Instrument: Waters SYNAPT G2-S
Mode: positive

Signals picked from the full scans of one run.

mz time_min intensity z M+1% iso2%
186.055 2.27 3.2e3 - - -
265.117 2.33 1.2e6 - - -
243.134 2.33 6.8e4 - - -
283.115 2.33 3.5e4 - - -
226.107 2.33 3.1e4 - - -
267.121 2.33 1.5e4 - - -
225.123 2.33 1.2e4 - - -
326.196 2.33 1.1e4 1 19 -
342.190 2.33 9.3e3 - - -
262.107 2.33 7.8e3 - - -
183.101 2.33 5.2e3 - - -
185.023 2.33 5.1e3 - - -
105.070 2.33 4.1e3 - - -
215.125 2.33 4.1e3 - - -
461.141 2.33 3.4e3 - - -
449.106 2.33 3.0e3 - - -
165.091 2.33 2.9e3 - - -
274.069 2.33 2.5e3 - - -
224.029 2.33 2.4e3 - - -
302.196 2.42 6.6e4 1 15 -
425.177 2.42 6.6e3 1 16 -
231.063 2.42 3.7e3 - - -
337.089 2.42 3.1e3 - - -
385.110 2.42 2.9e3 - - -
285.129 2.42 2.6e3 - - -
478.133 2.42 2.4e3 - - -
391.099 2.48 3.9e4 1 19 -
260.090 2.48 4.1e3 - - -
239.089 2.53 1.8e4 - - -
135.044 2.53 1.4e4 - - -
146.060 2.53 1.1e4 - - -
225.110 2.53 8.6e3 - - -
381.116 2.53 6.3e3 - - -
279.085 2.53 4.4e3 - - -
205.086 2.53 3.7e3 - - -
269.135 2.53 3.0e3 - - -
263.089 2.53 2.6e3 - - -
211.144 2.62 2.7e4 - - -
130.050 2.62 1.7e4 - - -
383.130 2.62 7.8e3 1 20 -
355.099 2.62 4.5e3 - - -
353.084 2.62 3.8e3 - - -
357.115 2.62 3.0e3 - - -
493.167 2.62 2.4e3 - - -
371.131 2.62 2.3e3 - - -
374.084 2.67 2.0e5 - - -
130.066 2.67 6.7e4 - - -
199.021 2.67 4.9e4 - - -
176.071 2.67 4.6e4 - - -
328.211 2.67 1.7e4 1 22 -
297.144 2.67 5.9e3 - - -
236.092 2.67 4.9e3 - - -
335.157 2.67 3.8e3 - - -
190.087 2.67 3.8e3 - - -
433.110 2.67 2.7e3 - - -
152.986 2.67 2.7e3 - - -
163.007 2.76 7.2e3 - - -
206.080 2.76 4.3e3 - - -
395.131 2.76 4.1e3 - - -
193.086 2.76 3.9e3 - - -
109.065 2.76 3.7e3 - - -
519.218 2.81 4.8e4 - - -
344.206 2.81 4.2e4 1 19 -
191.070 2.81 3.1e4 - - -
397.109 2.81 1.9e4 - - -
296.149 2.81 1.3e4 - - -
221.079 2.81 9.1e3 - - -
148.076 2.81 6.6e3 - - -
163.075 2.81 6.5e3 - - -
279.132 2.90 7.9e5 - - -
257.150 2.90 4.0e5 - - -
240.123 2.90 4.4e4 - - -
399.126 2.90 3.5e4 1 19 -
130.050 2.90 3.3e4 - - -
147.077 2.90 1.5e4 - - -
262.105 2.90 1.4e4 - - -
407.094 2.90 1.4e4 - - -
129.066 2.90 1.4e4 - - -
223.094 2.90 1.3e4 - - -
276.123 2.90 5.9e3 - - -
227.126 2.90 4.8e3 - - -
307.115 2.90 4.0e3 - - -
293.147 2.90 2.7e3 - - -
483.146 2.95 1.1e4 - - -
239.089 2.95 6.6e3 - - -
197.081 2.95 5.5e3 - - -
207.100 2.95 5.4e3 - - -
265.105 2.95 3.6e3 - - -
120.081 2.95 2.9e3 - - -
273.050 2.95 2.6e3 - - -
209.079 3.01 1.3e4 - - -
367.135 3.01 8.1e3 - - -
123.081 3.01 7.9e3 - - -
461.104 3.01 6.0e3 - - -
151.075 3.01 5.8e3 - - -
323.157 3.01 5.5e3 - - -
304.154 3.01 4.8e3 - - -
469.167 3.01 3.2e3 - - -
229.120 3.01 2.8e3 - - -
463.119 3.01 2.6e3 - - -
